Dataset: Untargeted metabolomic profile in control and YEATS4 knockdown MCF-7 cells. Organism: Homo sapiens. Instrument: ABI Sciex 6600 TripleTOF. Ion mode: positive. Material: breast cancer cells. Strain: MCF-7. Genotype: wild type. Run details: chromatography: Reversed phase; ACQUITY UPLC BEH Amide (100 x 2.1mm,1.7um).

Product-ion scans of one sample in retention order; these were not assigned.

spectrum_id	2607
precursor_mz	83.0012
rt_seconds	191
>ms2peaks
• 41.0260 → 18
• 41.9129 → 18
• 42.0359 → 999
• 42.9980 → 18
• 44.9862 → 18
• 46.0014 → 18
• 56.0806 → 22
• 59.0770 → 18
• 62.0040 → 18
• 65.9799 → 18
• 70.0100 → 18
• 73.0635 → 18
• 74.9519 → 18
• 75.8721 → 18
• 78.0295 → 18
• 78.9546 → 18

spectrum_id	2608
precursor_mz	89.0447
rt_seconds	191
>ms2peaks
• 41.0395 → 501
• 42.0340 → 125
• 43.0183 → 125
• 44.0093 → 125
• 44.9796 → 376
• 45.9890 → 125
• 46.9961 → 125
• 47.8993 → 107
• 48.0112 → 107
• 49.0125 → 125
• 53.8933 → 107
• 55.0602 → 125
• 56.0512 → 250
• 57.0583 → 376
• 58.0306 → 376
• 61.0121 → 999
• 72.0471 → 501
• 89.0471 → 125

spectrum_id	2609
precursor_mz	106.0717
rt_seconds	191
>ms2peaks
• 41.0377 → 274
• 42.0340 → 27
• 43.0285 → 27
• 44.9814 → 27
• 45.9880 → 53
• 46.9941 → 27
• 47.9518 → 27
• 49.0115 → 27
• 57.0775 → 27
• 58.0681 → 80
• 58.9927 → 27
• 61.0121 → 999
• 65.0415 → 27
• 74.0180 → 27
• 74.8801 → 27
• 89.0457 → 53
• 91.0595 → 53
• 101.9934 → 27

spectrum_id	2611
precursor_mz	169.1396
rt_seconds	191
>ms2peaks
• 41.0296 → 200
• 53.0383 → 200
• 54.9883 → 599
• 56.0469 → 200
• 57.0722 → 599
• 58.0520 → 400
• 67.0574 → 200
• 68.0588 → 400
• 74.9324 → 200
• 78.0357 → 200
• 94.0651 → 400
• 95.0710 → 400
• 96.0491 → 999
• 98.0525 → 400
• 98.9759 → 999
• 110.0993 → 400
• 124.0776 → 400
• 134.0610 → 599

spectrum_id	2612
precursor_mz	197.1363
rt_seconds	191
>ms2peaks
• 48.9889 → 107
• 52.0532 → 107
• 55.0540 → 107
• 56.9660 → 107
• 70.0535 → 107
• 70.9598 → 215
• 80.9501 → 107
• 83.0614 → 107
• 96.0478 → 215
• 97.0808 → 999
• 105.0735 → 107
• 114.9486 → 215
• 123.0575 → 107
• 138.1170 → 107
• 142.0708 → 107
• 142.9550 → 107
• 186.9001 → 215
• 197.1349 → 215

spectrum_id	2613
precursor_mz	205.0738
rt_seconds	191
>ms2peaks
• 41.0395 → 38
• 44.0513 → 115
• 56.0522 → 115
• 58.0659 → 115
• 58.9949 → 115
• 59.9475 → 38
• 66.9481 → 38
• 69.0584 → 38
• 76.0289 → 38
• 78.9533 → 38
• 81.0715 → 77
• 85.0119 → 999
• 86.9929 → 77
• 88.0236 → 38
• 102.0402 → 555
• 102.9765 → 38
• 116.0224 → 77
• 150.9529 → 115

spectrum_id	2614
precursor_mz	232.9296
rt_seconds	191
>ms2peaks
• 56.9639 → 125
• 58.9949 → 125
• 64.0491 → 125
• 72.0352 → 125
• 84.0325 → 125
• 85.0119 → 249
• 88.8628 → 125
• 98.9773 → 999
• 102.0502 → 125
• 114.0418 → 125
• 128.0539 → 125
• 136.0355 → 125
• 143.0726 → 125
• 150.8579 → 125
• 167.7983 → 125
• 179.0249 → 125
• 218.1986 → 125
• 229.9532 → 125

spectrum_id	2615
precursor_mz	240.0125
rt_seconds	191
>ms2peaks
• 41.0287 → 163
• 45.0380 → 163
• 46.0481 → 163
• 73.0334 → 488
• 85.9278 → 163
• 98.9759 → 999
• 99.9795 → 325
• 108.1453 → 163
• 121.0948 → 163
• 138.9324 → 163
• 145.0089 → 163
• 150.0753 → 163
• 157.9651 → 163
• 166.9347 → 139
• 190.0740 → 163
• 211.0913 → 163
• 211.7656 → 163
• 223.9848 → 163

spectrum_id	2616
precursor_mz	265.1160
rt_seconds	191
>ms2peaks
• 82.0310 → 157
• 84.0480 → 15
• 112.0440 → 32
• 119.0405 → 11
• 120.0839 → 19
• 136.0650 → 999
• 144.0509 → 11
• 148.0643 → 57
• 176.0662 → 11
• 177.0653 → 45
• 178.0766 → 113
• 190.0798 → 15
• 196.9751 → 15
• 202.0788 → 22
• 217.0915 → 32
• 223.9827 → 39
• 230.0769 → 19
• 247.0996 → 15

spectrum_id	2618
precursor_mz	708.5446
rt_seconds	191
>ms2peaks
• 56.9491 → 333
• 80.8730 → 333
• 98.9787 → 666
• 136.0732 → 666
• 141.8464 → 333
• 184.0884 → 333
• 189.7835 → 333
• 203.0990 → 333
• 249.8532 → 333
• 256.9763 → 666
• 264.1835 → 333
• 267.8211 → 333
• 274.9937 → 333
• 289.9987 → 333
• 299.7529 → 333
• 313.8472 → 333
• 314.7192 → 333
• 663.4696 → 999

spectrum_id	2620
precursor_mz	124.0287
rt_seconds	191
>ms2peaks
• 41.9139 → 33
• 42.0359 → 999
• 43.0626 → 33
• 51.9965 → 33
• 53.0404 → 39
• 54.0420 → 39
• 54.9029 → 33
• 56.0543 → 33
• 57.9022 → 33
• 61.9686 → 33
• 78.0332 → 77
• 79.0445 → 77
• 80.0561 → 77
• 81.0563 → 116
• 83.0037 → 248
• 86.9719 → 39
• 101.0094 → 39
• 111.0081 → 116

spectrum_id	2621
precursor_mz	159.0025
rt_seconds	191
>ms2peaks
• 44.9560 → 76
• 49.8981 → 76
• 54.9883 → 453
• 56.9660 → 227
• 71.9565 → 151
• 74.0071 → 65
• 76.9310 → 227
• 77.9327 → 76
• 82.9973 → 76
• 92.9900 → 76
• 96.0051 → 76
• 98.9773 → 999
• 111.0599 → 76
• 114.9214 → 76
• 117.0555 → 76
• 129.0402 → 76
• 130.0655 → 151
• 150.9270 → 76

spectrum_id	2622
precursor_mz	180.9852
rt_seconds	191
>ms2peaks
• 54.9862 → 83
• 71.9529 → 49
• 98.9773 → 999

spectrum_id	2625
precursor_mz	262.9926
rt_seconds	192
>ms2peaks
• 59.0608 → 76
• 83.0204 → 76
• 87.1030 → 76
• 98.9759 → 999
• 101.0108 → 151
• 104.9943 → 583
• 105.1023 → 76
• 112.9264 → 76
• 115.0269 → 76
• 120.0608 → 76
• 122.0742 → 76
• 127.0682 → 76
• 128.8965 → 76
• 133.8805 → 76
• 149.0852 → 151
• 199.1051 → 151
• 232.0893 → 227
• 245.0845 → 227

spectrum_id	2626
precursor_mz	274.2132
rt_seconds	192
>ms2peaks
• 57.0711 → 10
• 60.0815 → 51
• 67.9441 → 10
• 75.8831 → 10
• 85.0300 → 999
• 88.0763 → 10
• 95.0902 → 10
• 98.9759 → 20
• 113.1027 → 10
• 129.0833 → 10
• 131.1175 → 10
• 139.1628 → 10
• 144.1066 → 30
• 157.8044 → 10
• 160.1469 → 10
• 171.0581 → 10
• 215.1288 → 20
• 263.1065 → 40

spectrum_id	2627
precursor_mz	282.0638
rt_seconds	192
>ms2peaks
• 71.9208 → 42
• 85.0339 → 125
• 96.9064 → 42
• 98.9759 → 999
• 106.0525 → 42
• 115.0601 → 42
• 120.0839 → 42
• 125.0941 → 42
• 134.0724 → 42
• 135.0653 → 42
• 136.0650 → 125
• 137.0685 → 42
• 151.0306 → 42
• 152.0132 → 42
• 166.0933 → 42
• 180.9556 → 42
• 223.9911 → 83
• 240.9963 → 167

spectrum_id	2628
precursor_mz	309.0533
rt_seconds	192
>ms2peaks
• 42.0340 → 164
• 59.0618 → 999
• 98.9801 → 82
• 112.0440 → 82
• 122.0788 → 82
• 136.0683 → 164
• 142.0055 → 164
• 152.8235 → 82
• 160.0794 → 82
• 170.0596 → 82
• 174.9529 → 82
• 181.0293 → 82
• 183.0088 → 164
• 185.9924 → 82
• 193.1282 → 82
• 209.0259 → 82
• 210.1510 → 82
• 227.0174 → 164

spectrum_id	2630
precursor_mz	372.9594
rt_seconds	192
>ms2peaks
• 63.0631 → 127
• 71.9518 → 127
• 80.9083 → 127
• 81.9342 → 127
• 85.9552 → 127
• 98.9801 → 381
• 120.0408 → 127
• 123.0606 → 127
• 136.0683 → 127
• 137.0521 → 127
• 146.0957 → 127
• 170.0560 → 127
• 214.9701 → 127
• 223.1128 → 254
• 232.8822 → 127
• 235.1158 → 254
• 252.1844 → 254
• 256.9718 → 999

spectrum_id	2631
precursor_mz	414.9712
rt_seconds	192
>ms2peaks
• 83.0076 → 62
• 86.0725 → 62
• 102.9736 → 62
• 119.0865 → 62
• 136.0667 → 62
• 172.7921 → 62
• 182.0272 → 62
• 205.1027 → 62
• 242.1518 → 62
• 256.9695 → 999
• 269.9643 → 62
• 270.8263 → 62
• 271.9306 → 62
• 274.9727 → 62
• 280.0953 → 62
• 296.9492 → 62
• 309.0159 → 62
• 312.9267 → 124

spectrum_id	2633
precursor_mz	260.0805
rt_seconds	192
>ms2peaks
• 58.9949 → 32
• 73.8983 → 32
• 76.0240 → 63
• 83.0345 → 95
• 98.9801 → 999
• 100.9727 → 32
• 112.0218 → 63
• 116.0194 → 32
• 116.9872 → 32
• 140.0229 → 63
• 147.1219 → 32
• 157.0550 → 32
• 160.1843 → 32
• 175.9768 → 32
• 176.8373 → 32
• 177.9491 → 32
• 185.8794 → 32
• 193.9435 → 32

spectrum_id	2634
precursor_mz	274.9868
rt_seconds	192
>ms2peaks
• 56.0491 → 190
• 67.0539 → 209
• 76.0215 → 115
• 85.0326 → 225
• 86.0087 → 546
• 93.0714 → 279
• 97.0129 → 433
• 107.0898 → 112
• 109.1048 → 195
• 132.0154 → 999
• 135.0833 → 462
• 151.0652 → 229
• 154.1293 → 446
• 169.0751 → 217
• 195.0921 → 177
• 212.1197 → 913
• 230.1260 → 166
• 258.1266 → 325

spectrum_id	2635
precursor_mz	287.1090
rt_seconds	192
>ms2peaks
• 59.0608 → 338
• 60.0586 → 999
• 72.0484 → 169
• 81.9979 → 169
• 82.9218 → 169
• 85.0352 → 169
• 86.0139 → 169
• 89.8939 → 169
• 98.9773 → 338
• 112.0574 → 338
• 113.0564 → 338
• 128.9540 → 338
• 132.0170 → 338
• 141.0792 → 508
• 169.0751 → 338
• 212.1197 → 508
• 230.1366 → 338
• 258.1289 → 338

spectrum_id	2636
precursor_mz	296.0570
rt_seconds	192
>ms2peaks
• 43.9478 → 145
• 46.0672 → 999
• 57.0669 → 145
• 59.0511 → 290
• 69.9583 → 145
• 71.9387 → 145
• 73.0311 → 145
• 87.0466 → 145
• 94.9820 → 145
• 111.1251 → 145
• 130.0912 → 145
• 137.0027 → 145
• 137.9865 → 145
• 149.0287 → 581
• 150.0013 → 145
• 152.9764 → 145
• 223.9849 → 436
• 246.0316 → 290

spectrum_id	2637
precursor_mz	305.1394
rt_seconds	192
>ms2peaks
• 46.0672 → 999
• 59.0435 → 999
• 91.0609 → 999
• 114.1184 → 999
• 141.8582 → 999
• 143.0390 → 999
• 154.9172 → 999
• 160.1790 → 999
• 161.1534 → 999
• 166.0209 → 999
• 167.0564 → 999
• 179.1039 → 999
• 180.0550 → 999
• 204.9378 → 999
• 208.8838 → 999
• 272.8515 → 999
• 279.1084 → 999
• 281.0181 → 999

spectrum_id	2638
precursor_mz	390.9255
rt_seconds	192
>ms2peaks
• 41.0180 → 83
• 44.0541 → 83
• 53.9336 → 83
• 56.9947 → 83
• 69.9806 → 83
• 71.0865 → 83
• 80.9488 → 166
• 98.9731 → 83
• 99.0836 → 166
• 121.1366 → 83
• 123.0263 → 83
• 136.9041 → 83
• 149.0304 → 999
• 167.0419 → 166
• 177.0523 → 83
• 181.0445 → 83
• 185.8775 → 83
• 256.9764 → 166

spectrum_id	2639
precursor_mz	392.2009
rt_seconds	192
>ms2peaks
• 57.0722 → 500
• 71.0901 → 250
• 83.9900 → 250
• 86.1038 → 250
• 118.1452 → 250
• 149.0269 → 999
• 150.0271 → 749
• 153.1468 → 250
• 168.0406 → 500
• 171.9803 → 250
• 219.1276 → 250
• 223.7683 → 250
• 256.9832 → 250
• 261.9816 → 250
• 268.9585 → 250
• 276.8473 → 250
• 279.2916 → 250
• 350.6705 → 500

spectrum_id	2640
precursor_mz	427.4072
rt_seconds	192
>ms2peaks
• 67.9569 → 333
• 72.0818 → 666
• 74.9653 → 666
• 80.9526 → 333
• 115.9921 → 333
• 161.1302 → 666
• 174.0340 → 333
• 234.0418 → 333
• 246.8567 → 333
• 253.1473 → 333
• 261.1134 → 333
• 283.8878 → 333
• 286.7103 → 333
• 299.3055 → 333
• 345.2518 → 333
• 367.3790 → 333
• 379.3515 → 333
• 410.3887 → 999

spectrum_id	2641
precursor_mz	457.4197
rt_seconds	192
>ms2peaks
• 51.9296 → 333
• 81.9355 → 333
• 112.0545 → 999
• 116.0799 → 333
• 121.0809 → 333
• 123.1043 → 333
• 149.9376 → 333
• 158.0835 → 333
• 214.9619 → 333
• 256.9764 → 999
• 257.1949 → 333
• 257.9641 → 333
• 258.9854 → 333
• 282.2540 → 333
• 312.9268 → 333
• 352.6550 → 333
• 370.6808 → 333
• 398.3529 → 666

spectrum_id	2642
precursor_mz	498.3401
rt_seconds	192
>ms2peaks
• 41.0504 → 333
• 44.0485 → 666
• 93.0633 → 333
• 96.9673 → 333
• 98.9815 → 333
• 104.0976 → 333
• 105.9614 → 333
• 124.1011 → 333
• 132.8742 → 333
• 145.1071 → 333
• 150.1270 → 333
• 155.0151 → 333
• 182.0216 → 333
• 184.0770 → 333
• 200.8142 → 333
• 210.9117 → 333
• 256.9741 → 666
• 457.4183 → 999

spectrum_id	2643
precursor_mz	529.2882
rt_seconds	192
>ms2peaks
• 66.0793 → 159
• 68.9697 → 159
• 86.0960 → 318
• 102.9594 → 159
• 120.0886 → 318
• 139.1031 → 159
• 165.0445 → 159
• 182.0898 → 318
• 191.9367 → 159
• 201.1330 → 159
• 207.1184 → 159
• 220.1211 → 159
• 235.1180 → 318
• 263.0974 → 159
• 290.2430 → 159
• 292.2096 → 159
• 329.1596 → 999
• 357.3338 → 318

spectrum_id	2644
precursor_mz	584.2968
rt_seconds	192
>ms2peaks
• 77.9277 → 500
• 87.0479 → 500
• 89.0657 → 999
• 90.1018 → 500
• 97.8800 → 500
• 113.9758 → 500
• 133.0979 → 500
• 136.0602 → 999
• 137.0570 → 500
• 159.9532 → 500
• 195.1294 → 500
• 199.1012 → 500
• 243.1260 → 999
• 250.7871 → 500
• 289.8433 → 500
• 293.1713 → 500
• 296.1772 → 500
• 325.3056 → 500

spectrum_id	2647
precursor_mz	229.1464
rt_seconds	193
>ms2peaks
• 41.0252 → 115
• 44.0597 → 115
• 46.0309 → 115
• 47.0134 → 115
• 65.0665 → 115
• 68.0160 → 115
• 69.0456 → 115
• 74.0095 → 115
• 79.0570 → 115
• 83.0601 → 115
• 86.0087 → 230
• 89.9952 → 115
• 95.0258 → 230
• 96.0285 → 230
• 112.0545 → 953
• 113.0549 → 999
• 119.0881 → 230
• 146.9259 → 575

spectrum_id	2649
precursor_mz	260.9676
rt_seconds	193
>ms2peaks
• 51.0081 → 80
• 54.9685 → 80
• 61.0263 → 80
• 72.0794 → 80
• 76.0252 → 80
• 98.9773 → 999
• 99.9866 → 80
• 101.9523 → 80
• 102.9694 → 160
• 105.0606 → 80
• 112.9294 → 80
• 113.0295 → 80
• 129.0722 → 80
• 140.0046 → 80
• 144.0830 → 80
• 152.0236 → 80
• 155.0641 → 80
• 156.0685 → 80

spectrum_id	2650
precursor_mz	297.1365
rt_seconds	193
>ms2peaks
• 46.0652 → 110
• 60.0706 → 110
• 80.0498 → 110
• 83.9952 → 110
• 98.9787 → 110
• 101.0786 → 110
• 102.9651 → 110
• 109.0989 → 110
• 112.0545 → 110
• 122.1425 → 110
• 138.0972 → 110
• 138.9739 → 220
• 154.9434 → 220
• 172.9511 → 220
• 196.9456 → 549
• 207.1386 → 330
• 214.9640 → 999
• 219.1547 → 832

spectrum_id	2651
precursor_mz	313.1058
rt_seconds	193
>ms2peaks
• 51.9742 → 250
• 56.9639 → 250
• 63.0274 → 250
• 71.0818 → 250
• 91.0568 → 999
• 104.9828 → 250
• 112.0485 → 250
• 116.8838 → 250
• 131.0178 → 250
• 134.0790 → 250
• 136.0634 → 500
• 137.0340 → 250
• 138.0130 → 250
• 149.0304 → 250
• 152.9677 → 250
• 223.1171 → 999
• 235.1202 → 749
• 247.2742 → 500

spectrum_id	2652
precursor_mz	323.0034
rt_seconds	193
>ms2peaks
• 56.0491 → 33
• 73.0779 → 67
• 75.8819 → 33
• 87.9748 → 33
• 98.9773 → 690
• 99.9289 → 33
• 101.0617 → 67
• 104.9929 → 67
• 127.8250 → 33
• 136.0766 → 33
• 145.0834 → 33
• 148.0780 → 33
• 151.0963 → 33
• 162.1003 → 33
• 202.9889 → 33
• 240.2639 → 67
• 240.9963 → 999
• 259.0102 → 67

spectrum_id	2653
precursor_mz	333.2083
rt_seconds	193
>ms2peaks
• 42.0359 → 97
• 57.0393 → 97
• 59.0608 → 999
• 86.0047 → 97
• 98.9829 → 97
• 147.1253 → 97
• 154.1258 → 194
• 202.2467 → 97
• 203.9792 → 97
• 213.9309 → 83
• 216.8183 → 83
• 240.9942 → 291
• 256.9156 → 97
• 258.1266 → 97
• 275.1522 → 388
• 283.0573 → 97
• 312.2881 → 97
• 314.1685 → 97

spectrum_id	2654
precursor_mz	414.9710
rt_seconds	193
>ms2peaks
• 59.0608 → 99
• 86.0986 → 99
• 90.1085 → 99
• 98.9787 → 99
• 176.0234 → 99
• 185.0947 → 99
• 193.0228 → 99
• 214.0665 → 99
• 214.9743 → 99
• 226.1100 → 99
• 227.1382 → 99
• 231.1761 → 99
• 256.9764 → 999
• 263.0769 → 99
• 274.9867 → 99
• 296.9541 → 99
• 312.9317 → 99
• 321.3155 → 99

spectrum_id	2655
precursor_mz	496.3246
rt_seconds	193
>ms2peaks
• 74.0168 → 500
• 104.1091 → 999
• 148.0284 → 500
• 150.1476 → 500
• 157.9069 → 500
• 180.0418 → 500
• 184.0827 → 999
• 187.1539 → 500
• 198.9565 → 500
• 203.0930 → 500
• 214.9434 → 500
• 220.0648 → 500
• 247.0577 → 500
• 256.9674 → 999
• 329.2234 → 500
• 338.9561 → 500
• 355.3017 → 999
• 486.4927 → 999

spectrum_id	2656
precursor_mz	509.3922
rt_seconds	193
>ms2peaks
• 132.8402 → 200
• 133.0265 → 200
• 140.1477 → 200
• 145.8648 → 200
• 184.0827 → 999
• 246.2278 → 200
• 259.7209 → 200
• 273.1418 → 200
• 336.1675 → 200
• 336.3196 → 200
• 348.4266 → 200
• 370.7592 → 200
• 375.1506 → 200
• 434.5026 → 200
• 451.5103 → 400
• 452.0778 → 200
• 472.2618 → 200
• 505.1743 → 200

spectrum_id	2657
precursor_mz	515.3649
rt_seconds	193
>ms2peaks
• 75.0225 → 500
• 89.0086 → 500
• 89.9512 → 500
• 101.0744 → 500
• 115.0270 → 500
• 136.0634 → 500
• 143.0189 → 500
• 184.0789 → 500
• 213.0971 → 999
• 231.1077 → 500
• 248.1236 → 500
• 256.9696 → 500
• 265.1118 → 500
• 268.2307 → 999
• 329.0857 → 500
• 381.6790 → 500
• 401.3936 → 500
• 414.9709 → 500

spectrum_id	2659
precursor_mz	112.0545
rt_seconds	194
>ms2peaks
• 40.0206 → 44
• 41.9249 → 44
• 42.0341 → 52
• 43.0433 → 52
• 44.0131 → 44
• 52.0219 → 104
• 53.0661 → 44
• 56.0428 → 44
• 67.0368 → 104
• 68.0184 → 259
• 69.0480 → 155
• 81.0514 → 52
• 82.0553 → 52
• 83.0615 → 52
• 84.0649 → 52
• 94.0448 → 207
• 95.0246 → 999
• 112.0532 → 259

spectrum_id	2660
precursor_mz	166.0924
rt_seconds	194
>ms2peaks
• 40.0126 → 62
• 45.0343 → 31
• 56.0513 → 31
• 57.0245 → 31
• 77.0396 → 31
• 83.0013 → 174
• 84.0017 → 999
• 93.0743 → 31
• 95.0273 → 62
• 101.0152 → 31
• 102.0106 → 94
• 107.0595 → 31
• 109.0653 → 31
• 110.0641 → 62
• 111.0098 → 62
• 112.0085 → 430
• 120.0857 → 94
• 121.0301 → 62

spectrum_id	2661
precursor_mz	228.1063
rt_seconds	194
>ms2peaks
• 69.0457 → 35
• 94.0394 → 16
• 95.0273 → 63
• 112.0532 → 999

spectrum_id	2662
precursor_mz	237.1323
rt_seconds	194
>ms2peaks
• 57.0744 → 56
• 80.0512 → 56
• 93.0688 → 56
• 95.0246 → 168
• 98.9817 → 112
• 103.0609 → 56
• 108.0447 → 168
• 112.0547 → 762
• 113.9490 → 56
• 117.0634 → 56
• 120.0857 → 397
• 123.0546 → 56
• 125.0723 → 999
• 134.1036 → 56
• 136.0669 → 56
• 146.0535 → 56
• 158.9809 → 56
• 164.0856 → 56

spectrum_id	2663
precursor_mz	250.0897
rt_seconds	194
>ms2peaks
• 43.0202 → 112
• 59.0425 → 112
• 71.1009 → 112
• 93.0743 → 112
• 101.0689 → 112
• 119.8625 → 112
• 120.0857 → 112
• 122.0604 → 112
• 124.0778 → 112
• 125.0707 → 112
• 134.0385 → 999
• 136.0571 → 112
• 136.8204 → 112
• 136.9536 → 112
• 138.0594 → 112
• 165.1170 → 96
• 167.1312 → 96
• 235.9855 → 112

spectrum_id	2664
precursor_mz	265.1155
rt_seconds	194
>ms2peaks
• 82.0298 → 182
• 84.0507 → 13
• 112.0428 → 57
• 119.0408 → 13
• 120.0842 → 13
• 122.0728 → 17
• 136.0653 → 999
• 148.0663 → 90
• 177.0675 → 33
• 178.0788 → 112
• 196.9735 → 13
• 217.0878 → 37
• 218.0745 → 17
• 223.9873 → 26
• 229.0935 → 22
• 230.0837 → 17
• 247.1023 → 13

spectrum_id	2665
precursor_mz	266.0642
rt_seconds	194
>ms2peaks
• 45.0211 → 20
• 56.0544 → 20
• 56.9598 → 20
• 69.0702 → 20
• 82.0311 → 101
• 83.0385 → 40
• 100.0457 → 80
• 119.0392 → 40
• 122.0620 → 40
• 136.0669 → 999
• 137.0704 → 453
• 148.0646 → 40
• 150.0601 → 357
• 176.0628 → 60
• 178.0713 → 80
• 179.0798 → 80
• 217.0898 → 40
• 248.0863 → 40

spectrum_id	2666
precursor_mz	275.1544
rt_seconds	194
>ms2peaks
• 67.0552 → 131
• 76.0253 → 131
• 85.0289 → 478
• 86.0088 → 505
• 86.9904 → 105
• 93.0729 → 270
• 97.0145 → 183
• 98.9775 → 161
• 109.1035 → 565
• 132.0140 → 780
• 135.0835 → 190
• 151.0637 → 131
• 154.1313 → 642
• 169.0736 → 244
• 212.1180 → 999
• 229.1488 → 141
• 258.1293 → 131
• 275.1573 → 146

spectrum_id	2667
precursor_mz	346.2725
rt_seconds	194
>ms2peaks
• 43.0193 → 250
• 58.9950 → 500
• 60.0816 → 250
• 77.0396 → 250
• 81.0679 → 250
• 85.0263 → 999
• 86.0075 → 250
• 86.9852 → 250
• 93.0675 → 250
• 97.0159 → 250
• 98.9845 → 999
• 108.0067 → 250
• 109.1064 → 250
• 125.0472 → 250
• 132.0253 → 250
• 135.0867 → 250
• 154.1243 → 500
• 212.1241 → 749

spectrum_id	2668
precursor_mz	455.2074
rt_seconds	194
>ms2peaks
• 46.9442 → 17
• 60.9156 → 17
• 69.8973 → 17
• 86.1001 → 17
• 87.9684 → 17
• 112.0532 → 999
• 115.9514 → 17
• 117.0542 → 17
• 183.1518 → 17
• 189.0643 → 17
• 193.2203 → 17
• 204.2225 → 17
• 211.1570 → 17
• 214.9623 → 17
• 228.0991 → 17
• 233.1637 → 35
• 255.8786 → 17
• 372.9523 → 52

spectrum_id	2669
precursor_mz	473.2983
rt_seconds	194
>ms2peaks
• 70.0666 → 170
• 86.0961 → 170
• 104.0534 → 170
• 112.0561 → 170
• 113.8875 → 85
• 147.0607 → 85
• 158.0290 → 170
• 183.1556 → 999
• 210.9427 → 85
• 211.1611 → 340
• 212.0136 → 85
• 217.1437 → 170
• 231.8950 → 85
• 243.8259 → 170
• 245.1444 → 85
• 246.2194 → 85
• 256.9745 → 170
• 263.1526 → 255

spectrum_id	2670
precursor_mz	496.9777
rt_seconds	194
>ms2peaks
• 59.8954 → 190
• 65.9823 → 190
• 90.0846 → 190
• 98.9663 → 190
• 151.1190 → 190
• 168.0026 → 190
• 184.0754 → 380
• 211.1530 → 380
• 217.8359 → 190
• 223.0922 → 190
• 228.9723 → 190
• 234.8728 → 190
• 251.7789 → 190
• 256.9791 → 999
• 338.9774 → 949
• 376.9390 → 380
• 394.9360 → 380
• 414.9745 → 380

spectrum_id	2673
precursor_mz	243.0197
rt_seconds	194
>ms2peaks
• 46.0625 → 333
• 58.0543 → 333
• 73.9250 → 333
• 84.0017 → 333
• 96.9937 → 666
• 98.9803 → 999
• 99.9797 → 666
• 100.9757 → 666
• 102.9710 → 333
• 111.0409 → 333
• 114.0735 → 333
• 123.0593 → 666
• 124.0121 → 999
• 126.9528 → 333
• 132.8971 → 333
• 134.0759 → 333
• 142.0191 → 333
• 154.9402 → 666

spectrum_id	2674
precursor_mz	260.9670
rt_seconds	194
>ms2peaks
• 59.0609 → 250
• 75.9935 → 250
• 87.0022 → 250
• 97.0532 → 250
• 98.9789 → 999
• 99.9867 → 250
• 101.9808 → 250
• 102.9710 → 500
• 111.0068 → 250
• 131.0292 → 250
• 141.0394 → 250
• 143.8202 → 250
• 158.9313 → 500
• 159.0376 → 250
• 161.0627 → 214
• 161.8806 → 214
• 162.7956 → 214
• 162.9660 → 214

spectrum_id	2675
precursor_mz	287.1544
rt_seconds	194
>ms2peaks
• 59.0641 → 999
• 60.0565 → 999
• 98.9789 → 500
• 112.0561 → 999
• 113.0611 → 500
• 121.0703 → 500
• 182.0807 → 428
• 184.1440 → 500
• 186.0695 → 428
• 187.0311 → 428
• 188.1456 → 428
• 188.9832 → 428
• 202.0692 → 500
• 233.1250 → 500
• 238.9829 → 500
• 239.8505 → 500
• 247.0404 → 500
• 251.7432 → 500

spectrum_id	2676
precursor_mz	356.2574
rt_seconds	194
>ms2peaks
• 52.9504 → 92
• 57.9505 → 92
• 85.0302 → 184
• 86.0036 → 92
• 98.9789 → 92
• 112.0487 → 92
• 136.0342 → 92
• 139.8386 → 92
• 140.1862 → 92
• 176.1878 → 92
• 177.1330 → 92
• 179.8592 → 92
• 180.9370 → 92
• 210.9712 → 92
• 214.9602 → 184
• 232.9791 → 92
• 256.9745 → 999
• 296.9667 → 184

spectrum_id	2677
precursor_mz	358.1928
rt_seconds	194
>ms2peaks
• 81.0527 → 37
• 85.0276 → 73
• 86.1066 → 37
• 98.9789 → 308
• 150.1875 → 37
• 161.1376 → 37
• 181.9498 → 37
• 193.0016 → 37
• 194.8864 → 37
• 196.9498 → 37
• 212.9764 → 37
• 214.9643 → 110
• 235.1658 → 37
• 256.1799 → 37
• 256.9791 → 999
• 257.9307 → 37
• 274.9895 → 110
• 341.1180 → 73

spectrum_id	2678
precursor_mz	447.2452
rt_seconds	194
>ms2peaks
• 57.0712 → 49
• 59.0609 → 25
• 69.0679 → 25
• 71.0855 → 49
• 85.1053 → 49
• 86.0988 → 999
• 95.8800 → 25
• 98.0610 → 25
• 98.9887 → 25
• 157.1434 → 49
• 161.1019 → 74
• 174.0620 → 49
• 185.1390 → 74
• 256.9768 → 74
• 274.1931 → 49
• 287.1607 → 123
• 320.9760 → 49
• 358.1956 → 49

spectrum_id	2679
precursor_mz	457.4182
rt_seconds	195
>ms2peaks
• 59.0512 → 80
• 86.0961 → 159
• 88.0620 → 80
• 112.0487 → 80
• 116.0725 → 80
• 145.1717 → 80
• 183.8314 → 159
• 188.8924 → 80
• 199.2106 → 80
• 217.1499 → 80
• 256.9768 → 80
• 272.1537 → 80
• 287.1583 → 80
• 312.9347 → 159
• 372.9604 → 159
• 380.3327 → 159
• 398.3395 → 319
• 457.4221 → 999

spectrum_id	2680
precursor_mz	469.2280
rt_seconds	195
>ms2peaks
• 60.9924 → 72
• 85.0133 → 72
• 122.0371 → 72
• 127.0336 → 72
• 150.9894 → 72
• 163.9974 → 72
• 178.8504 → 72
• 184.0811 → 72
• 196.1066 → 72
• 207.8313 → 72
• 257.9735 → 72
• 309.1425 → 144
• 327.1515 → 144
• 352.1833 → 144
• 398.1880 → 416
• 398.3423 → 144
• 457.4251 → 217
• 469.2287 → 999

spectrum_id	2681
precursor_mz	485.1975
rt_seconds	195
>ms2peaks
• 58.9421 → 200
• 99.8701 → 200
• 113.0402 → 200
• 126.1276 → 200
• 147.8184 → 200
• 223.7539 → 200
• 252.9510 → 200
• 253.7496 → 200
• 271.9126 → 200
• 276.9553 → 200
• 291.9771 → 200
• 298.2202 → 200
• 314.0171 → 200
• 331.2133 → 400
• 369.7025 → 400
• 467.1700 → 400
• 469.2439 → 400
• 485.1986 → 999

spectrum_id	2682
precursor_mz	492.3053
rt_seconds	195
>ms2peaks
• 42.9521 → 109
• 57.0627 → 109
• 86.0988 → 999
• 161.0966 → 217
• 185.1332 → 326
• 185.9947 → 109
• 256.9655 → 109
• 259.1487 → 109
• 274.1861 → 326
• 287.1512 → 680
• 339.3268 → 93
• 339.7981 → 93
• 357.8818 → 109
• 358.1930 → 326
• 365.3218 → 109
• 398.2133 → 109
• 402.7272 → 109
• 459.9172 → 109

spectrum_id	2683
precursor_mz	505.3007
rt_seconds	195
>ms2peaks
• 54.9092 → 250
• 59.0620 → 999
• 73.0300 → 250
• 86.0975 → 250
• 92.9929 → 250
• 101.0152 → 250
• 124.1655 → 250
• 137.0605 → 250
• 197.2162 → 250
• 223.0754 → 250
• 290.9454 → 250
• 294.6753 → 250
• 310.9440 → 250
• 323.9337 → 250
• 324.3386 → 250
• 340.0598 → 250
• 342.8437 → 250
• 435.6554 → 250

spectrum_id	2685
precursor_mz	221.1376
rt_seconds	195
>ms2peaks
• 43.9312 → 999
• 56.0534 → 999
• 59.0491 → 999
• 95.0726 → 999
• 102.9754 → 999
• 107.0538 → 999
• 121.0488 → 999
• 131.0583 → 999
• 134.0761 → 999
• 145.0652 → 999
• 160.0585 → 856
• 160.9666 → 856
• 162.1366 → 856
• 162.8370 → 856
• 163.1420 → 856
• 164.9583 → 856
• 165.1117 → 999
• 189.0916 → 999

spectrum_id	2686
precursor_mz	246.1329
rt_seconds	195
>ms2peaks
• 57.0500 → 200
• 70.0655 → 400
• 77.0804 → 200
• 79.0622 → 200
• 86.0845 → 200
• 91.0584 → 400
• 95.0836 → 200
• 97.0672 → 400
• 98.0736 → 999
• 103.0595 → 599
• 104.8506 → 400
• 107.0523 → 799
• 113.0074 → 400
• 120.0828 → 400
• 131.0583 → 599
• 136.0737 → 400
• 200.1323 → 400
• 246.1315 → 599

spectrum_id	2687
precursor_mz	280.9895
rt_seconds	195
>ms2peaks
• 40.9074 → 105
• 41.0415 → 105
• 69.0376 → 105
• 98.0778 → 105
• 98.9790 → 315
• 126.1009 → 105
• 131.0278 → 105
• 136.0638 → 999
• 148.0271 → 105
• 149.0291 → 315
• 150.0413 → 210
• 151.0362 → 315
• 152.0743 → 210
• 154.9298 → 105
• 160.9701 → 105
• 175.0891 → 105
• 194.9356 → 210
• 198.9887 → 210

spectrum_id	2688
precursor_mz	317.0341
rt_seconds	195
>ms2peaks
• 54.9874 → 158
• 74.0194 → 158
• 86.0988 → 158
• 87.0967 → 158
• 87.8670 → 158
• 91.1067 → 158
• 92.0495 → 158
• 95.0343 → 158
• 97.9401 → 158
• 98.9776 → 631
• 112.0771 → 158
• 119.0915 → 315
• 136.0654 → 315
• 147.0865 → 999
• 190.9203 → 315
• 196.9501 → 315
• 234.9248 → 473
• 256.9681 → 631

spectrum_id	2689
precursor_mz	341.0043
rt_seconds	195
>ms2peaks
• 46.0663 → 143
• 98.9776 → 107
• 112.0503 → 107
• 137.0623 → 72
• 154.9403 → 72
• 172.9589 → 72
• 192.0521 → 72
• 196.9540 → 143
• 214.9563 → 999
• 228.1078 → 72
• 232.9729 → 107
• 238.9332 → 72
• 240.9904 → 107
• 242.0038 → 72
• 250.9948 → 107
• 256.9816 → 107
• 258.9793 → 194
• 276.9907 → 107

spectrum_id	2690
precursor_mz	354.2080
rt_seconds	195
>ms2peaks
• 42.0378 → 180
• 59.0631 → 999
• 85.0316 → 180
• 134.0614 → 180
• 138.0629 → 180
• 150.0637 → 180
• 151.0846 → 180
• 152.0743 → 180
• 163.1546 → 180
• 193.0975 → 270
• 214.9646 → 180
• 225.0974 → 180
• 235.1208 → 180
• 249.1081 → 180
• 267.1277 → 270
• 271.9430 → 180
• 281.1461 → 270
• 285.9073 → 484

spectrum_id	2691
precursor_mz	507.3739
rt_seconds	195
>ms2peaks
• 130.8878 → 250
• 135.8885 → 250
• 136.0573 → 250
• 139.8720 → 250
• 143.1050 → 250
• 149.0788 → 250
• 155.0348 → 250
• 163.1115 → 250
• 169.1048 → 250
• 175.1114 → 250
• 176.8284 → 250
• 184.0813 → 999
• 226.0832 → 250
• 226.9800 → 250
• 230.2460 → 250
• 231.7561 → 250
• 232.0044 → 250
• 241.2916 → 250

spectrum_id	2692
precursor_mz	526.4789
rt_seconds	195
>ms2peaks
• 133.0204 → 88
• 135.0657 → 88
• 145.8568 → 88
• 155.1538 → 88
• 181.8628 → 88
• 184.0832 → 88
• 184.8028 → 88
• 197.7674 → 88
• 218.0748 → 88
• 228.1736 → 88
• 243.2735 → 88
• 250.0584 → 88
• 251.1864 → 88
• 254.2987 → 176
• 276.9275 → 88
• 286.2139 → 88
• 302.7566 → 176
• 526.4738 → 999

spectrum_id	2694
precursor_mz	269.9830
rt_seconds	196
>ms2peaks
• 70.0408 → 333
• 75.0702 → 333
• 81.9739 → 333
• 95.0028 → 333
• 98.8909 → 333
• 109.9906 → 666
• 122.0062 → 333
• 128.0097 → 333
• 136.0704 → 999
• 137.0673 → 666
• 138.0695 → 333
• 201.8617 → 333
• 202.1593 → 333
• 208.1112 → 333
• 224.0423 → 666
• 225.8951 → 666
• 226.0874 → 666
• 226.2797 → 666

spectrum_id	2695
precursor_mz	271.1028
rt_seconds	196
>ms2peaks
• 57.0702 → 250
• 62.0573 → 250
• 71.0097 → 250
• 85.0095 → 250
• 91.0544 → 500
• 110.0023 → 250
• 122.0202 → 250
• 123.0516 → 250
• 136.0802 → 999
• 137.0623 → 250
• 137.9341 → 250
• 138.0860 → 250
• 139.0471 → 500
• 143.9839 → 250
• 155.0611 → 250
• 181.9728 → 250
• 197.1118 → 250
• 225.2640 → 250
